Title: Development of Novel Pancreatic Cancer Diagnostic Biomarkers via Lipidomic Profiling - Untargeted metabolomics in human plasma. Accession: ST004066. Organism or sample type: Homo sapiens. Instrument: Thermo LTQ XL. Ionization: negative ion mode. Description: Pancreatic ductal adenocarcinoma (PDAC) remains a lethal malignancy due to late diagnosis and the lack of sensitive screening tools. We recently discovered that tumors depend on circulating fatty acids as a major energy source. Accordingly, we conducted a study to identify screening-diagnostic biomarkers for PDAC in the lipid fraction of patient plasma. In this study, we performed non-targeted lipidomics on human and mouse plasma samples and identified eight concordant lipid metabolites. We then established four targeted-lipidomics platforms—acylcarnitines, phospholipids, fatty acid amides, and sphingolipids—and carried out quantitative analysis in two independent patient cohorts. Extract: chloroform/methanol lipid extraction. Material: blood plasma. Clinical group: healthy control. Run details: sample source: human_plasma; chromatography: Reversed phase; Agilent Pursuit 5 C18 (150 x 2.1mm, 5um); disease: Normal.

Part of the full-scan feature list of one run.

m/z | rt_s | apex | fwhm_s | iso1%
299.3 | 450 | 4.3e4 | 12 | -
453.4 | 450 | 3.1e4 | 9 | -
213.0 | 450 | 2.9e4 | 330 | -
229.2 | 450 | 2.8e4 | 13 | -
181.0 | 452 | 2.3e4 | 10 | -
812.6 | 455 | 2.7e4 | 6 | -
187.1 | 456 | 3.6e4 | 11 | -
201.1 | 456 | 3.0e4 | 10 | -
138.0 | 456 | 2.0e4 | 9 | -
131.1 | 456 | 1.4e4 | 12 | -
775.6 | 460 | 3.5e4 | 8 | 47
778.6 | 462 | 1.5e4 | 4 | -
878.6 | 464 | 1.5e4 | 6 | -
804.6 | 469 | 1.1e5 | 11 | 43
250.1 | 477 | 1.3e5 | 74 | 16
854.6 | 477 | 6.3e4 | 8 | 52
239.1 | 480 | 1.7e4 | 42 | -
181.0 | 480 | 1.2e4 | 17 | -
313.3 | 480 | 1.1e4 | 8 | -
832.6 | 487 | 1.3e4 | 9 | -
830.6 | 490 | 9.3e4 | 15 | 51
774.5 | 495 | 1.6e4 | 4 | -
243.2 | 496 | 2.8e4 | 5 | -
201.1 | 497 | 3.4e4 | 8 | -
173.1 | 497 | 6.9e4 | 8 | -
215.2 | 499 | 3.7e4 | 7 | -
243.2 | 500 | 4.0e4 | 13 | -
181.0 | 500 | 2.6e4 | 15 | -
173.1 | 501 | 8.9e4 | 13 | -
201.1 | 501 | 5.3e4 | 6 | -
243.2 | 502 | 4.1e4 | 18 | -
341.3 | 502 | 1.8e4 | 5 | -
103.0 | 502 | 2.0e4 | 11 | -
750.5 | 508 | 6.5e4 | 8 | 41
201.1 | 508 | 3.7e4 | 5 | -
856.6 | 512 | 3.0e4 | 11 | -
201.1 | 513 | 4.5e4 | 9 | -
173.1 | 518 | 9.5e4 | 7 | -
243.2 | 520 | 4.2e4 | 8 | -
215.2 | 520 | 3.9e4 | 19 | -
